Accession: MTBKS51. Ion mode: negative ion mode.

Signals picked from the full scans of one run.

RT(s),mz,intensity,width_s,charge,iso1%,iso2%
3,379.779,7.1e0,9,-,-,-
6,600.669,2.0e0,5,-,-,-
7,137.009,4.5e1,18,-,-,-
7,183.011,1.3e1,4,-,-,-
7,576.684,3.0e0,3,-,-,-
8,115.915,7.1e0,5,-,-,-
8,206.916,5.1e0,2,-,-,-
8,175.886,3.5e0,5,-,-,-
8,101.948,3.0e0,6,-,-,-
8,174.950,3.0e0,5,-,-,-
9,100.932,5.1e0,4,-,-,-
9,165.900,4.1e0,6,-,-,-
9,103.947,2.0e0,3,-,-,-
10,352.855,8.1e0,6,-,-,-
11,158.892,6.1e0,3,-,-,-
11,206.977,2.5e1,6,-,-,-
12,103.917,9.1e0,5,-,-,-
12,118.995,9.1e0,4,-,-,-
13,156.893,7.1e0,4,-,-,-
13,173.870,2.0e1,4,-,-,-
13,210.950,3.0e0,5,-,-,-
14,656.687,3.0e0,5,-,-,-
14,140.894,2.0e0,6,-,-,-
14,245.786,2.0e0,3,-,-,-
14,116.928,3.4e1,8,-,-,-
14,162.980,1.4e1,4,-,-,-
15,145.930,1.3e1,5,-,-,-
15,175.866,3.0e0,2,-,-,-
16,469.776,8.1e0,3,-,-,-
16,206.971,2.0e1,8,-,-,-
16,134.985,1.1e1,8,-,-,-
16,217.860,1.0e1,5,-,-,-
16,150.919,5.1e0,4,-,-,-
17,262.854,8.1e0,3,-,-,-
17,117.923,3.0e0,6,-,-,-
18,178.983,1.3e1,2,-,-,-
18,172.859,6.1e0,7,-,-,-
18,162.986,1.7e1,5,-,-,-
18,180.899,6.9e0,4,-,-,-
18,158.889,3.0e0,5,-,-,-
19,173.868,1.9e1,5,-,-,-
20,218.872,9.1e0,2,-,-,-
21,101.940,4.1e0,6,-,-,-
21,146.939,2.4e1,5,-,-,-
21,162.981,1.1e1,5,-,-,-
21,160.892,7.1e0,5,-,-,-
22,134.987,1.5e1,4,-,-,-
22,174.876,1.0e1,6,-,-,-
22,118.985,5.1e0,3,-,-,-
22,183.916,2.0e0,4,-,-,-
22,100.930,1.4e1,5,-,-,-
24,173.871,1.6e1,5,-,-,-
24,190.926,1.4e1,4,-,-,-
24,467.808,2.0e0,6,-,-,-
24,145.932,8.1e0,5,-,-,-
24,118.938,7.1e0,5,-,-,-
24,150.912,6.1e0,4,-,-,-
25,118.993,9.1e0,5,-,-,-
25,162.900,8.1e0,3,-,-,-
25,352.854,7.1e0,2,-,-,-
25,270.861,4.1e0,5,-,-,-
25,146.891,5.1e0,4,-,-,-
25,350.854,3.0e0,4,-,-,-
26,190.932,1.7e1,8,-,-,-
27,129.877,5.1e0,2,-,-,-
27,117.927,5.1e0,6,-,-,-
28,162.896,1.0e1,4,-,-,-
28,116.929,3.3e1,12,-,-,-
29,206.975,2.0e1,8,-,-,-
29,217.861,1.2e1,4,-,-,-
29,146.896,4.1e0,4,-,-,-
29,142.940,2.0e0,9,-,-,-
30,137.009,3.8e1,6,1,5,-
30,103.921,1.2e1,9,-,-,-
30,424.781,6.1e0,3,-,-,-
30,147.898,3.3e0,4,-,-,-
31,163.894,4.1e0,4,-,-,-
31,106.996,2.0e0,3,-,-,-
31,183.015,1.7e1,5,-,-,-
31,174.879,6.6e0,5,-,-,-
31,159.889,5.6e0,7,-,-,-
32,156.896,5.1e0,4,-,-,-
33,162.989,8.1e0,4,-,-,-
33,234.906,6.1e0,4,-,-,-
33,174.960,3.0e0,5,-,-,-
33,187.839,3.0e0,5,-,-,-
34,164.891,4.1e0,4,-,-,-
34,173.872,1.9e1,8,-,-,-
34,146.938,1.4e1,4,-,-,-
35,174.871,8.1e0,5,-,-,-
35,180.967,3.0e0,6,-,-,-
36,190.927,1.4e1,6,-,-,-
36,112.983,3.0e0,3,-,-,-
36,132.865,2.0e0,5,-,-,-
36,137.007,3.6e1,4,-,-,-
36,115.927,5.1e0,5,-,-,-
36,165.907,3.0e0,5,-,-,-
37,145.930,9.1e0,8,-,-,-
38,115.922,1.1e1,5,-,-,-
39,116.926,3.4e1,7,-,-,-
39,206.973,2.5e1,3,-,-,-
39,424.762,4.1e0,3,-,-,-
40,162.983,1.8e1,3,-,-,-
40,178.979,1.2e1,5,-,-,-
40,159.895,6.1e0,3,-,-,-
40,469.786,6.1e0,5,-,-,-
40,101.940,4.1e0,3,-,-,-
41,102.948,2.6e1,14,-,-,-
43,774.804,2.8e1,3,-,-,-
43,781.767,2.3e1,4,-,-,-
43,908.741,1.9e1,3,-,-,-
43,620.846,3.8e1,4,-,-,-
43,292.929,2.9e1,3,-,-,-
43,959.823,2.6e1,3,-,-,-
44,1118.744,3.9e1,3,-,-,-
44,880.795,2.9e1,3,-,-,-
44,1021.732,2.5e1,4,-,-,-
44,557.859,2.3e1,3,-,-,-
44,675.799,1.8e1,3,-,-,-
44,902.782,2.5e1,3,-,-,-
44,291.936,1.5e1,4,-,-,-
45,389.882,4.2e1,5,-,-,-
50,214.046,3.9e1,3,-,-,-
52,124.982,3.7e1,4,-,-,-
52,319.090,2.7e1,2,-,-,-
52,604.012,2.8e1,3,-,-,-
52,153.999,2.5e1,5,-,-,-
53,617.961,1.6e1,3,-,-,-
53,325.080,1.5e1,2,-,-,-
53,199.003,6.4e0,3,-,-,-
54,874.863,2.6e1,4,-,-,-
54,604.993,2.2e1,4,-,-,-
54,362.719,3.5e1,3,-,-,-
55,567.061,3.2e1,3,-,-,-
58,638.019,4.4e1,4,-,-,-
58,945.112,2.3e1,5,-,-,-
58,607.073,2.0e1,5,-,-,-
59,362.714,4.5e1,5,-,-,-
59,711.879,4.3e1,3,-,-,-
59,693.881,4.2e1,6,-,-,-
59,684.878,3.1e1,4,-,-,-
60,747.835,2.0e1,5,-,-,-
61,612.943,3.9e1,7,-,-,-
61,259.020,3.6e1,7,-,-,-
61,224.803,2.5e1,3,-,-,-
61,383.765,2.3e1,7,-,-,-
61,829.791,1.2e1,7,-,-,-
61,368.808,3.6e1,4,-,-,-
61,197.918,1.8e1,3,-,-,-
61,421.715,1.6e1,4,-,-,-
61,163.062,1.1e1,3,-,-,-
62,116.927,3.9e1,9,-,-,-
62,609.905,3.2e1,4,-,-,-
62,167.020,3.0e1,5,-,-,-
62,492.992,2.9e1,7,-,-,-
62,536.039,1.3e1,4,-,-,-
62,173.008,3.3e1,4,-,-,-
62,617.961,3.0e1,12,-,-,-
62,549.051,2.9e1,4,-,-,-
62,346.823,2.1e1,4,-,-,-
62,168.886,1.9e1,3,-,-,-
62,426.032,9.9e0,4,-,-,-
63,142.997,4.5e1,6,-,-,-
63,247.842,3.8e1,7,-,-,-
63,323.031,3.5e1,5,-,-,-
63,620.012,2.6e1,5,-,-,-
64,145.008,1.6e1,5,-,-,-
64,135.024,9.7e0,5,-,-,-
65,549.042,1.9e1,4,-,-,-
65,129.019,1.7e1,9,-,-,-
65,709.097,1.9e1,3,-,-,-
66,325.904,3.2e1,6,-,-,-
66,145.013,1.3e1,8,-,-,-
67,323.889,3.9e1,9,-,-,-
67,248.853,1.9e1,5,-,-,-
67,494.914,9.1e0,4,-,-,-
68,894.036,7.1e0,4,-,-,-
68,267.896,6.1e0,5,-,-,-
69,210.084,1.6e1,5,-,-,-
69,456.952,3.7e1,4,-,-,-
69,417.943,2.2e1,5,-,-,-
69,601.133,2.0e1,7,-,-,-
70,254.078,4.3e1,4,-,-,-
70,441.998,3.7e1,6,-,-,-
70,457.955,3.6e1,4,-,-,-
70,557.953,2.5e1,4,-,-,-
70,152.893,2.4e1,5,-,-,-
70,404.036,2.2e1,4,-,-,-
70,621.013,8.1e0,8,-,-,-
70,113.023,7.1e0,5,-,-,-
71,503.154,3.2e1,5,-,-,-
71,338.068,2.6e1,7,-,-,-
71,189.001,1.6e1,5,-,-,-
71,668.074,1.1e1,4,-,-,-
71,179.047,2.5e1,3,-,-,-
71,177.033,1.5e1,8,-,-,-
71,376.017,1.0e1,7,-,-,-
72,254.082,4.3e1,6,-,-,-
72,137.009,4.3e1,17,-,-,-
72,440.042,2.5e1,6,-,-,-
